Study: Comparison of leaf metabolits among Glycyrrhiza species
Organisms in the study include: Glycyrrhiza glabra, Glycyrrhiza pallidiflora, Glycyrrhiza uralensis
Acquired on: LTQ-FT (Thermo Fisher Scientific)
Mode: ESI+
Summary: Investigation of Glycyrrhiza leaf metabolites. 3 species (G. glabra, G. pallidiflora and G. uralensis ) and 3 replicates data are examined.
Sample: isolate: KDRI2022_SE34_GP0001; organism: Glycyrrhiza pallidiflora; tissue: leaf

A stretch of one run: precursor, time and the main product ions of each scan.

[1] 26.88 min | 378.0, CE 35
strong (>30%): 310.0

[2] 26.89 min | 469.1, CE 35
strong (>30%): 317.1
medium (5-30%): 275.1 437.1

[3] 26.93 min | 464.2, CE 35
strong (>30%): 153.1 258.7 294.8 297.2 446.3
medium (5-30%): 240.9 277.1 284.3 285.1 302.2 303.3 329.1 344.2 382.3 405.5 417.8 420.3 427.5 428.3 436.3 445.5 447.1

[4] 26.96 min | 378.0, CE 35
strong (>30%): 310.0

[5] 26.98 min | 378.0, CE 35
strong (>30%): 309.9

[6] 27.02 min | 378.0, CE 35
strong (>30%): 310.0

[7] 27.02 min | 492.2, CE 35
strong (>30%): 209.1
medium (5-30%): 191.1 439.1 456.6 457.2
weak (<5%): 421.1

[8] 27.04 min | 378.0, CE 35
strong (>30%): 310.0

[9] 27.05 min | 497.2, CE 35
strong (>30%): 245.1 289.0 453.2
medium (5-30%): 411.3

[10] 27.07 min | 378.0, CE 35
strong (>30%): 310.0

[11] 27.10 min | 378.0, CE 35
strong (>30%): 310.0

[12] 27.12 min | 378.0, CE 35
strong (>30%): 310.0

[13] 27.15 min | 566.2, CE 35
strong (>30%): 530.1 548.1
medium (5-30%): 427.2 428.2 446.2 458.2 482.2 500.1 512.1
weak (<5%): 410.2 470.2

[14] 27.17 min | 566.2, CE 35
strong (>30%): 530.2 548.1
medium (5-30%): 427.2 428.2 446.1 458.2 482.2 500.1 512.2
weak (<5%): 410.3 470.3

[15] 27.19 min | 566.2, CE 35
strong (>30%): 530.1 548.1
medium (5-30%): 427.4 428.2 446.1 458.2 482.2 500.1 512.2
weak (<5%): 470.2

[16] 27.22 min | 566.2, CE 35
strong (>30%): 530.1 548.1
medium (5-30%): 428.2 446.1 458.1 482.2 500.1 512.1
weak (<5%): 427.1 470.3

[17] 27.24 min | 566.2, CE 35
strong (>30%): 530.1 548.0
medium (5-30%): 428.2 446.1 482.1 500.1 512.1
weak (<5%): 427.2 458.2 470.1

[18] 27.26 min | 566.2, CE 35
strong (>30%): 530.1 548.1
medium (5-30%): 428.2 446.2 458.2 482.1 500.1 512.1
weak (<5%): 427.2 470.2

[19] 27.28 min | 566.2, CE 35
strong (>30%): 530.1 548.1
medium (5-30%): 428.2 446.1 458.2 470.2 482.2 500.1 512.1
weak (<5%): 427.2

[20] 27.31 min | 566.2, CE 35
strong (>30%): 530.1 548.1
medium (5-30%): 428.2 446.2 458.2 470.1 482.2 500.0 512.1

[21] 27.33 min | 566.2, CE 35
strong (>30%): 530.1 548.1
medium (5-30%): 427.3 428.1 446.2 458.2 482.1 500.1 512.1
weak (<5%): 470.2

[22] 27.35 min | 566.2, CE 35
strong (>30%): 530.1 548.1
medium (5-30%): 427.2 428.2 446.2 458.1 482.2 500.1 512.1
weak (<5%): 470.2

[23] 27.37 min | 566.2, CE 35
strong (>30%): 530.1 548.1
medium (5-30%): 427.3 428.2 446.1 482.2 500.2 512.1
weak (<5%): 458.2 470.2

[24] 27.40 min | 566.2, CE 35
strong (>30%): 530.1 548.1
medium (5-30%): 428.1 446.2 458.1 470.1 482.3 500.2 512.1
weak (<5%): 427.2

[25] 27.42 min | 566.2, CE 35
strong (>30%): 530.1 548.1
medium (5-30%): 428.2 446.2 458.2 482.2 500.1 512.1
weak (<5%): 427.1 470.2

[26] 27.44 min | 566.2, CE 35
strong (>30%): 530.1 548.1
medium (5-30%): 428.1 446.1 458.2 482.2 500.1 512.1
weak (<5%): 427.1 470.2

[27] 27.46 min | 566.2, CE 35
strong (>30%): 530.1 548.1
medium (5-30%): 427.3 428.2 446.1 482.1 500.1 512.1
weak (<5%): 458.2 470.1

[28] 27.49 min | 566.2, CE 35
strong (>30%): 530.1 548.1
medium (5-30%): 428.2 446.2 458.3 482.3 500.1 512.2
weak (<5%): 427.1 470.3

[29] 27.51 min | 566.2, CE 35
strong (>30%): 530.1 548.1
medium (5-30%): 427.2 428.2 446.1 458.2 482.1 500.0 512.1
weak (<5%): 470.1

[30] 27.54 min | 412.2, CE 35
strong (>30%): 258.9 263.1 295.0
medium (5-30%): 145.0 162.9 215.1 216.9 233.1 241.1 245.1 276.9 394.5
weak (<5%): 197.2 222.9

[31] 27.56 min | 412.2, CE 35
strong (>30%): 258.9 263.0 294.9
medium (5-30%): 145.1 163.0 215.1 216.9 233.1 241.1 245.2 277.0 394.8

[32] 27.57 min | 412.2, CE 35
strong (>30%): 258.9 263.2 294.9
medium (5-30%): 145.0 163.0 215.1 217.0 233.2 241.0 245.1 277.1
weak (<5%): 227.1 262.6 395.0

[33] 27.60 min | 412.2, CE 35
strong (>30%): 258.9 263.0 294.9
medium (5-30%): 145.0 163.0 215.1 216.9 233.0 241.2 245.1 277.0 394.6

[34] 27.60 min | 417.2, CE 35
strong (>30%): 285.2
medium (5-30%): 275.1

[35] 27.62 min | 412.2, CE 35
strong (>30%): 258.9 263.0 295.0
medium (5-30%): 145.1 163.0 215.2 216.9 233.1 240.9 245.1 276.9 294.4 394.7
weak (<5%): 127.0 223.0

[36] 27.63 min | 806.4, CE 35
strong (>30%): 313.1 330.3 332.4 411.6 412.3 579.4 580.2 608.5 609.3 610.8 624.2 762.4 788.2
medium (5-30%): 331.2 418.1 450.1 451.2 553.3 559.6 607.4 644.2 665.4

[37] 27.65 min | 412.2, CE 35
strong (>30%): 259.0 263.0 294.9
medium (5-30%): 145.0 163.0 215.1 216.9 233.1 240.9 245.1 276.9 394.7
weak (<5%): 127.0

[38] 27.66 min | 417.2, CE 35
strong (>30%): 285.1
medium (5-30%): 275.2

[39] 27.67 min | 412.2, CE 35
strong (>30%): 259.0 263.0 294.9
medium (5-30%): 145.1 163.0 215.2 216.9 233.1 241.1 245.1 276.9 394.7
weak (<5%): 197.1

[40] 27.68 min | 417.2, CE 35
strong (>30%): 285.2
medium (5-30%): 275.2 317.2

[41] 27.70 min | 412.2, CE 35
strong (>30%): 259.0 263.0 294.9
medium (5-30%): 145.1 163.0 215.2 216.9 233.1 241.0 245.1 276.9 394.8
weak (<5%): 197.1 280.1

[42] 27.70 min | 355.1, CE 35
strong (>30%): 193.1

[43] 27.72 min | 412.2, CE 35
strong (>30%): 258.9 263.0 295.0
medium (5-30%): 145.0 163.0 215.1 216.9 233.1 241.1 245.1 276.9 394.9

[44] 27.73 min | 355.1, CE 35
strong (>30%): 193.1

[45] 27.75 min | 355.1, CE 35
strong (>30%): 193.0

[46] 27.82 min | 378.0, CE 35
strong (>30%): 310.0

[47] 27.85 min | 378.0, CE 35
strong (>30%): 310.0

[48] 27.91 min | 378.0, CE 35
strong (>30%): 310.0

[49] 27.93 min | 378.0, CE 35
strong (>30%): 310.0

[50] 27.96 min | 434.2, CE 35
strong (>30%): 254.9 258.8 285.0 295.1
medium (5-30%): 133.1 145.0 147.1 150.1 163.0 171.2 189.1 201.2 207.1 219.1 231.1 237.0 240.9 258.0 277.0 294.5 302.1 416.6

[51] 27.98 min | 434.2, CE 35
strong (>30%): 254.9 258.9 284.9 294.9
medium (5-30%): 133.0 145.0 147.2 150.1 163.0 171.1 189.1 201.1 207.1 219.0 223.1 231.1 241.1 258.1 277.0 302.1 416.3 416.9

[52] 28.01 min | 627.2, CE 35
strong (>30%): 319.1
medium (5-30%): 414.3 465.2 481.1 608.3 609.3

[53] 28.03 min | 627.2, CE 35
strong (>30%): 319.1
medium (5-30%): 414.3 465.1 481.1 565.3 608.3 609.3
weak (<5%): 413.2

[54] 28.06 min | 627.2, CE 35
strong (>30%): 319.1 465.2 608.3
medium (5-30%): 396.3 403.2 413.3 414.3 481.0 565.3 567.2 609.2
weak (<5%): 594.1

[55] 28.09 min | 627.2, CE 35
strong (>30%): 319.1 465.2 481.1 608.3
medium (5-30%): 413.2 414.2 565.2 567.3 609.3
weak (<5%): 396.4 403.1

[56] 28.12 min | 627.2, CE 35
strong (>30%): 319.2 465.2 608.3 609.3
medium (5-30%): 396.3 403.2 413.3 414.3 481.1 565.2 567.3 594.4
weak (<5%): 321.1 382.3 395.2 483.3 582.4

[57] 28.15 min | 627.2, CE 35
strong (>30%): 414.2 465.2 608.3 609.2
medium (5-30%): 382.3 395.2 396.2 413.2 478.4 565.2 567.3 594.3
weak (<5%): 329.1 415.3

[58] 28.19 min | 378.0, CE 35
strong (>30%): 310.0

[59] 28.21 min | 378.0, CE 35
strong (>30%): 310.0

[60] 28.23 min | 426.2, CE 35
strong (>30%): 247.1
medium (5-30%): 289.2 313.2
weak (<5%): 337.2 391.1

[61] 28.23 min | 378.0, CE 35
strong (>30%): 310.0

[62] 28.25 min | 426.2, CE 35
strong (>30%): 247.1
medium (5-30%): 289.1 313.1
weak (<5%): 337.2

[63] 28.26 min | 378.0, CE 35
strong (>30%): 310.0
